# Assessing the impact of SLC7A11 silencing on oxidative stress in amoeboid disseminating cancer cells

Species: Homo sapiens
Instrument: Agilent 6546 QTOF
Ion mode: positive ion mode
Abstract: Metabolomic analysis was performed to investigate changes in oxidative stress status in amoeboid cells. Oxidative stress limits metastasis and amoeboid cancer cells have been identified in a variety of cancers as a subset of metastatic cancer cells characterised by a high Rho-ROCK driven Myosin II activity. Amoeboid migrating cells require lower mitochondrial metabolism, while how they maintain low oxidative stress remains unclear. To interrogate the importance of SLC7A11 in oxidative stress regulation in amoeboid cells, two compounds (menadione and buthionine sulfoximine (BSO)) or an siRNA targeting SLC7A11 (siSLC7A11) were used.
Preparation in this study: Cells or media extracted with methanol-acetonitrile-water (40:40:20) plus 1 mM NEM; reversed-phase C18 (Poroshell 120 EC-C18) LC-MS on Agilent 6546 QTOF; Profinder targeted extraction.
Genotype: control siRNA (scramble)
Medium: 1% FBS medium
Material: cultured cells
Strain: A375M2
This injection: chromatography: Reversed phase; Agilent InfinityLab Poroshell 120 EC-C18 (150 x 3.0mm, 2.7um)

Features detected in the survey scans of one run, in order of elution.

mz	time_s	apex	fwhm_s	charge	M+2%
142.086	443	1.3e4	11	1	-
262.164	443	1.1e4	12	-	-
127.058	443	1.0e4	11	-	-
509.000	443	7.7e3	9	-	-
371.191	443	5.5e3	6	-	-
227.112	444	1.3e4	20	-	-
477.008	444	6.9e3	15	-	-
239.966	445	1.2e4	49	-	-
110.008	446	7.8e3	64	-	-
454.181	446	7.1e3	8	-	-
159.064	448	9.5e3	6	-	-
194.103	448	7.5e3	8	-	-
197.989	450	1.1e4	9	-	-
242.131	450	5.8e3	9	-	-
658.927	450	5.3e3	12	-	-
460.984	451	2.5e4	7	1	-
285.021	451	1.6e4	7	-	-
291.038	451	1.4e4	16	-	-
482.965	451	1.2e4	7	-	-
186.058	451	9.6e3	7	-	-
636.946	451	7.4e3	8	-	-
231.061	451	6.8e3	16	-	-
122.026	451	5.5e3	6	-	-
487.017	452	2.1e4	7	1	-
311.054	452	1.1e4	7	-	-
330.128	452	1.0e4	11	-	-
498.931	452	7.3e3	7	-	-
445.008	452	6.4e3	10	-	-
296.121	452	6.0e3	6	-	-
256.114	452	5.3e3	9	-	-
497.166	453	1.3e4	4	-	-
317.071	453	9.8e3	7	-	-
662.981	453	7.6e3	7	-	-
322.136	453	6.2e3	5	-	-
524.965	453	5.5e3	11	-	-
473.029	453	5.3e3	7	-	-
273.030	455	1.0e4	11	-	-
604.791	455	8.3e3	69	-	-
230.890	455	7.1e3	59	-	-
202.180	455	5.2e3	12	-	-
253.115	456	1.8e4	9	1	-
209.127	456	1.3e4	5	1	-
160.075	457	2.0e4	6	1	-
410.817	457	6.0e3	52	-	-
122.096	458	2.3e4	7	1	-
448.983	458	6.4e3	8	-	-
100.963	458	5.5e3	23	-	-
259.052	459	1.8e4	19	-	-
127.062	459	7.9e3	6	-	-
200.139	459	5.5e3	10	-	-
230.058	460	2.2e4	5	-	-
491.122	460	1.5e4	9	1	13
282.892	460	9.0e3	31	-	-
286.175	460	5.3e3	9	-	-
295.126	461	1.5e4	5	-	-
273.143	461	7.1e3	6	-	-
102.943	461	6.4e3	23	-	-
169.097	462	9.7e3	14	-	-
200.091	462	8.0e3	10	-	-
227.137	462	6.1e3	5	-	-
118.086	462	5.2e3	22	-	-
121.050	463	7.1e3	24	-	-
304.886	463	7.1e3	26	-	-
146.972	464	8.7e3	11	-	-
258.881	464	7.9e3	32	-	-
264.898	464	6.1e3	24	-	-
298.870	465	1.6e4	61	-	-
196.916	465	1.2e4	66	-	-
394.852	465	6.0e3	37	-	-
626.769	465	5.9e3	33	-	-
626.775	466	7.2e3	10	-	-
109.943	467	8.5e3	41	-	-
116.089	467	5.7e3	36	-	-
642.737	467	5.6e3	45	-	-
214.927	468	1.8e4	19	-	-
218.055	468	8.8e3	5	-	-
118.947	468	8.4e3	28	-	-
491.122	468	7.8e3	4	-	-
158.969	468	7.2e3	59	-	-
127.072	468	6.6e3	31	-	-
264.145	469	2.1e4	10	-	-
485.359	469	7.8e3	5	-	-
117.931	470	1.4e4	26	-	-
183.112	470	6.6e3	21	-	-
477.008	471	6.1e3	13	-	-
186.112	471	5.7e3	11	-	-
325.186	472	7.9e3	10	1	-
226.897	472	5.3e3	45	-	-
405.197	473	5.2e3	7	-	-
210.050	475	2.0e4	12	1	-
165.031	475	1.5e4	6	-	-
455.028	475	1.2e4	12	-	-
364.018	475	1.0e4	12	-	-
148.075	475	8.3e3	11	-	-
109.005	475	7.4e3	5	-	-
153.102	475	6.1e3	11	-	-
213.123	476	2.2e4	11	-	-
142.086	476	1.9e4	6	-	-
167.081	476	1.7e4	11	-	-
285.081	476	1.3e4	12	1	-
